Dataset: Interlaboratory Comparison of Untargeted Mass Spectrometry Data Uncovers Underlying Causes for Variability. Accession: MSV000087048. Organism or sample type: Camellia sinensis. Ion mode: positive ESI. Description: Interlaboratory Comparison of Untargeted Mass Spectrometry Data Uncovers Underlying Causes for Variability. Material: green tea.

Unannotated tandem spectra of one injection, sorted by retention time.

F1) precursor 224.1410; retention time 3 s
58.0652 3
60.0775 2
79.0541 5
91.0557 4
93.0709 27
97.9697 7
101.9495 8
119.0499 6
121.0651 26
122.0688 2
137.9657 3
138.9733 3
141.9597 4
149.9015 3
153.9100 2
165.0551 100
165.9133 2
166.0589 7
167.9158 5
182.9614 4
185.8960 2
190.9343 2

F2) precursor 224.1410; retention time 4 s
58.0661 3
60.0823 6
77.0394 2
79.0557 10
91.0553 2
93.0703 39
94.0726 2
97.9687 9
101.9502 6
113.9635 3
121.0656 32
122.0700 3
137.9658 3
141.9334 3
141.9590 6
153.9132 3
165.0552 100
165.9122 3
166.0579 14
167.9119 5
168.9491 3
182.9625 2

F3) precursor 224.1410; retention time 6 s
58.0647 3
60.0817 3
79.0541 8
91.0551 5
93.0706 40
94.0740 2
97.9716 7
101.9499 9
119.0493 7
121.0651 38
122.0679 3
138.9719 2
141.9602 7
149.9020 2
165.0557 100
165.9085 3
166.0591 10
167.0612 2
167.9113 7
169.9089 2
182.9618 2
190.9335 2

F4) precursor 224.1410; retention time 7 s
58.0638 4
79.0544 5
91.0530 3
93.0709 32
97.9436 2
97.9689 7
101.9515 7
103.0545 2
119.0486 4
121.0641 22
137.9644 3
141.9371 2
141.9602 4
153.9090 3
165.0552 100
165.9132 3
166.0589 18
167.9143 5
168.9489 3
182.9681 2
185.9001 2
190.9357 3

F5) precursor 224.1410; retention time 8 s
60.0815 3
79.0530 6
91.0566 2
93.0702 41
97.9689 9
101.9490 3
103.0578 2
119.0512 4
121.0651 34
122.0669 2
138.9759 4
141.9352 2
141.9603 6
153.9117 2
165.0548 100
165.9103 5
166.0587 12
167.9154 4
168.9480 2
183.9417 2
185.9019 2
190.9325 3

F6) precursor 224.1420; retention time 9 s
58.0655 3
79.0543 9
91.0556 2
93.0702 37
94.0719 3
95.0845 2
97.9689 6
99.9669 2
101.9510 9
119.0489 3
120.0531 3
121.0653 27
122.0712 3
137.9664 3
138.9705 2
141.9601 5
153.9089 2
165.0559 100
165.9104 2
166.0578 10
167.9130 5
190.9354 2

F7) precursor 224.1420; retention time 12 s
58.0652 4
77.0390 2
79.0545 11
91.0545 2
93.0705 25
94.0755 2
97.9685 5
99.9696 3
101.9500 10
119.0475 2
121.0655 34
122.0688 5
136.9291 3
137.9679 2
138.9711 2
141.9589 4
153.9118 2
165.0548 100
165.9089 3
166.0586 8
167.9109 4
190.9320 4

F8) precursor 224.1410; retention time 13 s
58.0646 4
60.0792 3
79.0535 7
91.0528 2
93.0696 34
94.0737 2
97.9666 7
101.9503 6
113.9600 2
119.0501 3
121.0645 36
122.0689 3
137.9635 3
138.9787 3
141.9548 3
165.0548 100
165.9107 5
166.0562 9
167.0565 2
167.9122 7
168.9495 4
182.9624 4

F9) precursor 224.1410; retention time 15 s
58.0667 4
60.0805 2
79.0547 8
91.0525 2
93.0710 28
94.0749 2
96.9357 2
97.9686 10
101.9495 5
119.0490 4
121.0652 25
122.0710 4
137.9666 6
138.9682 2
141.9574 4
149.0217 2
153.9097 2
165.0555 100
166.0598 11
167.9129 8
182.9612 3
185.9017 2

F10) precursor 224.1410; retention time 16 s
58.0639 3
60.0816 4
79.0548 8
91.0556 4
93.0697 31
97.9679 8
101.9509 10
119.0490 4
121.0653 29
122.0682 4
138.9723 2
141.9366 2
141.9594 5
153.9120 2
165.0546 100
165.9116 2
166.0580 10
166.0675 2
167.9102 6
182.9621 4
185.8997 3
190.9336 2

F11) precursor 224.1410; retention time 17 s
60.0797 2
79.0563 7
91.0547 4
93.0693 28
94.0741 4
97.9693 8
101.9512 8
119.0499 4
121.0645 28
122.0664 3
137.9649 2
141.9405 2
141.9584 4
142.9452 2
142.9774 2
149.9003 2
153.9140 3
165.0556 100
166.0595 8
167.9129 6
168.9465 4
190.9341 2

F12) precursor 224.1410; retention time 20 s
58.0654 5
60.0828 2
79.0550 4
91.0550 4
93.0699 26
94.0723 3
97.9702 11
101.9500 8
119.0494 3
121.0652 22
122.0675 2
137.9668 2
140.9486 2
141.9595 4
142.9755 2
145.9305 2
149.9053 2
153.9117 2
165.0550 100
166.0591 7
167.9133 5
168.9470 2

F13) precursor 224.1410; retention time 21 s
58.0643 5
60.0807 2
79.0543 10
91.0532 5
93.0704 39
94.0739 3
97.9686 9
101.9501 5
119.0493 8
121.0641 30
122.0694 2
137.9630 3
138.9676 3
141.9347 2
141.9574 5
149.9040 2
153.9119 3
165.0547 100
165.9119 3
166.0587 13
167.9147 7
190.9296 2

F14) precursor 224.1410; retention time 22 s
79.0549 7
93.0700 32
94.0733 5
97.9686 4
101.9490 5
119.0500 4
120.0548 3
120.9513 4
120.9610 2
121.0652 27
122.9520 3
138.9652 5
146.9973 4
161.9816 3
163.9824 4
165.0552 100
165.9149 3
166.0595 9
166.9596 20
167.9112 3
168.9599 3
182.9016 13

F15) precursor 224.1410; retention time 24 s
58.0647 2
60.0814 2
77.0386 2
79.0535 8
93.0702 33
94.0739 2
119.0542 2
120.0522 1
121.0651 28
122.0680 3
141.9611 1
165.0553 100
165.9113 1
166.0588 9
182.9037 4

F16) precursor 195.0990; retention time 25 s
60.0809 9
94.9648 2
95.0598 100
96.0622 3
107.0484 4
109.9591 7
110.0715 9
112.9829 2
113.9645 13
114.9410 3
135.0456 38
136.0453 9
136.9350 2
138.0678 24
139.0477 6
153.9471 4
154.1345 86
154.9676 5
155.1387 5
155.9730 4
177.1656 6
180.1120 3

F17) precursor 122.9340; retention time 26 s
80.0495 47
82.0136 100
84.9621 26
95.0619 38
96.0451 33
98.0984 55
98.9819 81
109.0258 52
113.1154 19

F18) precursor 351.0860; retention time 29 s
81.0325 10
127.0376 13
128.0727 17
130.0477 9
130.0877 9
145.0531 15
174.0737 30
190.1120 10
191.1045 37
194.0824 10
203.0402 9
208.0600 34
237.1264 12
238.0720 17
245.0492 18
252.8250 16
256.0825 25
263.0627 17
269.1149 100
275.0619 10
281.1110 12
317.1368 87

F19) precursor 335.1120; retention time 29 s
98.9856 25
112.0781 14
114.0546 33
145.0621 61
146.0482 20
161.0196 17
175.0217 15
175.1211 27
191.1029 19
199.0691 11
199.9762 44
200.9914 13
203.0542 38
217.9859 14
219.0204 11
227.9750 19
253.1189 100
254.1213 13
263.9931 19
317.1369 13
319.1461 14
320.1327 11

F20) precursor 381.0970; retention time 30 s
104.9916 43
148.9566 21
155.9489 23
171.9850 35
175.0999 30
175.1153 33
197.0434 20
200.9698 19
201.0182 100
201.9561 64
210.0614 50
215.9702 27
219.0242 81
226.9858 23
229.1567 33
233.9830 22
270.9730 27
302.9587 44
303.0023 21
307.0052 24
337.1622 23
362.1470 31

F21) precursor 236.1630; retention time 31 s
97.0272 12
109.0302 25
114.0528 20
118.9273 15
124.0800 15
126.0516 14
133.9490 20
136.0604 12
149.0541 13
154.0475 16
158.0823 17
164.0726 44
176.0917 13
177.0551 33
179.0718 43
190.1071 17
192.0647 100
194.0835 30
200.0927 19
218.1031 39
219.0267 12
220.0799 24

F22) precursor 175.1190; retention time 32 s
84.0448 34
85.0287 2
85.0469 2
97.9948 2
102.0548 2
107.0006 5
111.0932 1
112.0766 3
116.0059 4
128.0702 1
129.1031 24
130.0504 17
130.0867 4
130.1069 2
131.0538 1
158.0818 100
158.1169 2
159.0846 10
160.0878 1

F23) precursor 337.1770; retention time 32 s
97.0283 7
114.0915 14
130.0491 7
158.0810 78
175.1081 15
185.0905 8
187.1090 10
194.0821 8
208.0600 62
221.1295 7
226.0723 8
237.1231 6
238.0711 29
253.1183 90
254.1200 16
256.0804 30
261.9835 17
265.1204 9
283.1287 16
301.1388 100
302.1417 17
319.1486 21

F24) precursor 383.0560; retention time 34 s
150.9570 6
152.9922 4
153.0189 100
154.0194 5
197.0418 4
203.0064 8
204.9835 10
213.0068 4
226.9693 5
231.0107 4
246.9893 5
258.9767 6
288.9822 9
290.9600 4
291.0216 35
301.9482 5
306.9897 8
307.9147 6
308.9922 6
309.0291 6
351.0375 7
365.0145 6

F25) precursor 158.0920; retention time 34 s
58.9877 4
67.9931 6
72.0446 6
76.9983 15
79.0219 9
84.0449 6
85.0295 21
86.0049 15
97.9950 49
98.9921 7
99.9888 5
107.0006 100
107.9977 8
111.0918 37
112.0762 6
112.0952 4
114.9856 7
116.0059 65
117.0044 7
130.0500 8
130.0870 28
140.0706 4

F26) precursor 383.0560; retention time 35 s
150.9509 19
153.0185 100
160.9909 8
175.1131 6
203.0068 16
204.9826 15
219.0179 6
221.0166 6
230.9111 10
246.9954 9
270.9739 12
290.9675 8
291.0237 56
293.0562 7
301.9533 6
303.0440 6
306.9904 19
309.0322 12
325.0544 6
351.0590 6
356.0610 7
369.0445 15

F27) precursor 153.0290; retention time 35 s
58.9874 5
70.9425 3
71.9539 3
72.9375 47
73.0800 4
76.9987 7
79.0188 28
86.0047 7
96.9608 4
97.0296 4
97.9954 20
107.0009 55
107.0157 9
111.0921 82
111.9687 7
113.9640 100
114.9663 6
116.0070 34
125.0232 61
126.0254 5
135.0313 3
139.0028 3

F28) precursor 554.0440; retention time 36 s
249.9599 79
260.9850 14
261.9933 9
262.9657 14
265.9497 14
284.9512 21
288.9821 33
301.9541 100
302.9604 49
303.9646 9
305.9862 23
306.9928 58
307.9961 10
351.9907 8
379.9833 13
380.9878 8
397.9941 75
398.9997 84
400.0023 17
457.9970 10
476.0082 39
477.0109 18

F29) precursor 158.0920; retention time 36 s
58.9871 5
67.9928 5
76.9982 10
79.0215 10
84.0447 3
85.0285 8
86.0041 16
97.9952 48
98.9915 5
99.9908 4
105.9821 5
107.0006 100
107.9991 13
108.9953 4
111.0927 18
114.9870 8
116.0062 58
117.0038 7
130.0494 3
130.0863 8
137.0025 4
144.9885 7

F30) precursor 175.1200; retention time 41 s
67.9930 7
76.9980 8
79.0207 5
84.0444 21
86.0034 15
97.9949 51
98.9921 7
99.9898 4
107.0006 100
108.0001 9
108.9929 5
112.0777 6
116.0063 83
117.0064 10
129.1039 17
130.0505 12
134.9560 12
137.0025 27
137.9979 5
146.0092 6
158.0814 69
159.0803 6
